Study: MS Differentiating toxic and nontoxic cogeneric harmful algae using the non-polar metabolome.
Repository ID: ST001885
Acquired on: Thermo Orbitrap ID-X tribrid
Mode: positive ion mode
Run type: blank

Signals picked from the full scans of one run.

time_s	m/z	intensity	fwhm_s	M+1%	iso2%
187	504.426	5.1e4	4	-	-
187	1012.758	5.1e4	3	-	-
188	697.479	2.9e5	3	43	-
188	455.313	1.6e5	6	34	-
188	488.872	9.3e4	9	-	-
188	587.501	7.6e4	6	-	-
188	435.322	6.6e4	11	-	-
188	480.396	6.5e4	22	-	-
188	712.515	6.2e4	3	-	-
188	462.343	5.3e4	12	-	-
188	622.525	3.2e5	4	55	-
188	226.951	2.3e5	70	-	-
188	691.397	8.7e4	3	-	-
188	509.381	7.4e4	4	34	-
189	711.494	2.7e5	4	38	10
189	508.457	2.2e5	3	35	-
189	956.724	1.5e5	3	48	-
189	803.543	1.2e5	9	44	16
189	831.575	8.1e4	6	72	-
189	783.575	7.7e4	9	-	-
189	582.546	6.8e4	7	53	-
190	536.588	3.2e5	4	39	9
190	566.499	3.0e5	4	40	-
190	638.520	8.7e4	3	54	-
190	687.415	8.6e4	3	-	-
190	778.604	8.2e4	4	-	-
190	682.459	7.6e4	3	39	-
190	536.488	6.5e4	6	40	-
190	636.577	5.4e4	2	-	-
190	564.398	5.4e4	8	-	-
190	752.538	3.8e5	4	51	12
190	766.554	2.7e5	4	47	18
190	710.491	2.4e5	4	-	-
190	484.520	1.9e5	4	37	-
190	405.382	7.5e4	4	-	-
191	672.167	5.3e4	4	-	-
191	431.376	7.1e4	4	-	-
191	441.441	6.5e4	5	23	-
192	692.567	1.7e5	4	37	-
192	669.491	1.3e5	4	52	-
192	492.462	8.9e4	4	34	-
192	594.494	5.7e4	3	-	-
192	613.560	5.0e4	4	-	-
193	912.698	2.5e5	4	59	17
193	855.207	1.2e5	3	68	51
193	464.431	1.1e5	4	33	-
193	469.386	5.6e4	4	-	-
193	878.283	4.1e5	3	63	45
193	877.262	4.0e5	3	71	41
193	612.556	7.7e4	6	-	-
193	891.278	6.4e4	4	76	39
194	702.572	8.3e4	4	38	-
194	734.578	7.6e4	4	55	-
194	471.452	6.2e4	11	-	-
194	547.520	5.2e4	4	-	-
195	872.604	1.3e5	4	60	27
195	473.431	9.2e4	14	29	-
195	225.209	6.2e4	9	-	-
195	578.499	3.5e5	3	38	-
195	621.586	1.7e5	4	38	-
195	741.548	1.5e5	3	-	-
195	606.530	7.2e4	3	55	-
196	459.424	8.4e4	7	-	-
196	413.363	6.8e4	4	-	-
196	500.467	6.3e4	3	-	-
196	465.514	3.8e5	6	-	-
196	712.497	1.7e5	2	40	-
196	435.344	7.1e4	5	-	-
196	425.360	5.4e4	5	-	-
197	767.556	9.6e4	2	-	-
197	868.672	5.3e5	4	51	12
197	772.572	3.8e5	4	42	12
197	712.515	1.8e5	4	49	-
197	723.493	1.4e5	3	65	-
197	1117.948	1.2e5	4	65	27
198	455.494	5.3e5	4	30	-
198	469.509	3.1e5	3	26	-
198	413.447	1.5e5	4	32	-
198	466.518	1.2e5	6	23	-
198	768.577	1.1e5	4	59	63
198	390.371	1.1e5	4	-	-
198	735.770	1.1e5	3	48	-
198	769.573	9.1e4	4	78	-
198	696.475	8.8e4	4	-	-
198	765.541	8.5e4	5	31	-
198	737.509	5.8e4	2	-	-
198	625.465	4.4e5	3	45	10
198	522.473	3.0e5	3	24	-
198	648.541	2.8e5	3	30	-
198	691.397	2.3e5	4	46	14
198	767.557	2.3e5	3	40	-
198	724.507	1.5e5	4	65	-
198	723.495	1.4e5	2	65	-
198	550.504	1.1e5	3	-	-
198	690.588	9.0e4	4	-	-
198	536.480	8.8e4	4	40	-
198	1327.857	8.1e4	3	88	-
198	739.526	7.8e4	4	-	-
198	781.536	6.4e4	4	54	-
198	784.582	6.0e4	4	-	-
198	696.484	5.6e4	5	-	-
199	686.182	3.4e5	3	51	42
199	766.554	2.7e5	3	-	-
199	780.569	1.5e5	3	59	-
199	694.460	9.4e4	4	50	-
199	522.465	9.4e4	3	32	-
199	592.551	7.6e4	4	-	-
200	493.408	2.6e5	21	-	-
200	736.507	1.9e5	3	57	-
200	301.141	1.6e5	36	-	-
200	750.522	1.3e5	3	63	21
200	626.215	1.0e5	4	44	-
200	756.541	6.4e4	6	-	-
200	651.633	5.8e4	7	42	-
200	453.478	1.2e5	3	40	-
200	467.493	7.7e4	3	-	-
201	534.452	1.5e5	6	38	-
201	548.467	9.6e4	5	48	-
201	239.225	5.5e4	4	-	-
202	628.614	1.5e5	4	45	-
203	789.705	9.1e4	2	-	-
203	534.473	2.7e5	3	-	-
203	539.533	1.9e5	5	53	-
203	738.609	1.0e5	3	-	-
204	1190.231	2.6e5	3	53	-
204	535.476	1.8e5	2	-	-
204	539.428	1.5e5	2	-	-
204	697.549	1.1e5	5	-	-
204	783.738	7.5e4	3	-	-
205	809.674	5.3e5	7	-	-
205	456.489	2.1e5	4	-	-
205	866.912	1.7e5	4	78	-
205	843.755	1.4e5	7	-	-
205	435.371	1.3e5	5	-	-
205	205.086	1.1e5	4	-	-
205	555.372	1.1e5	3	-	-
205	681.319	7.0e4	4	-	-
205	734.750	3.0e5	5	60	-
205	173.449	2.7e5	6	-	-
205	675.567	2.0e5	4	39	-
205	736.507	2.0e5	5	49	-
205	1206.082	1.7e5	6	79	-
205	514.531	1.4e5	4	-	-
205	395.172	1.2e5	4	-	-
205	399.678	9.8e4	5	-	-
205	562.504	8.6e4	4	-	-
205	526.567	8.1e4	4	-	-
205	680.480	8.0e4	14	-	-
206	536.588	4.9e5	4	48	-
206	173.448	3.2e5	3	-	-
206	782.735	1.1e5	4	-	-
206	604.515	1.0e5	4	-	-
206	1851.335	1.0e5	3	-	-
206	576.483	3.5e5	4	-	-
206	494.566	2.6e5	4	-	-
206	394.405	2.0e5	3	-	-
206	750.522	1.6e5	5	-	-
206	500.536	1.3e5	6	-	-
207	810.678	2.8e5	7	44	-
207	865.737	1.3e5	7	65	-
207	789.706	1.3e5	2	-	-
207	844.758	8.4e4	3	-	-
208	636.629	1.2e5	4	-	-
208	478.447	9.7e4	6	35	-
208	650.645	9.3e4	4	-	-
208	694.664	8.7e4	3	-	-
209	472.436	2.1e5	6	29	-
209	444.405	5.4e4	5	-	-
210	694.583	7.3e4	4	-	-
210	695.586	5.5e4	3	-	-
210	534.452	2.8e5	5	28	-
210	469.329	1.8e5	7	33	-
210	447.347	1.6e5	10	29	-
210	548.467	1.5e5	6	36	-
210	427.378	1.4e5	7	-	-
210	449.360	1.2e5	3	22	-
210	506.478	7.2e4	6	-	-
210	514.483	6.9e4	4	-	-
211	784.524	1.7e5	4	41	-
211	493.408	2.1e5	35	-	-
212	486.527	3.7e5	7	-	-
212	1210.812	9.2e4	4	90	32
213	457.419	9.2e4	5	-	-
213	778.554	6.2e4	4	-	-
213	806.635	5.4e4	3	50	-
214	764.538	8.4e4	5	74	-
215	741.549	7.8e4	4	-	-
215	764.625	6.3e4	3	60	-
215	523.556	1.0e5	6	39	-
215	679.665	8.9e4	3	43	-
215	730.583	8.5e4	4	62	-
215	528.499	8.1e4	12	-	-
215	313.274	7.3e4	6	-	-
216	951.281	4.0e5	4	71	49
216	952.301	3.6e5	4	71	51
216	495.402	1.4e5	4	24	-
216	518.478	7.5e4	3	-	-
216	965.296	5.7e4	4	77	75
216	406.329	5.2e4	11	-	-
216	929.225	1.3e5	3	73	42
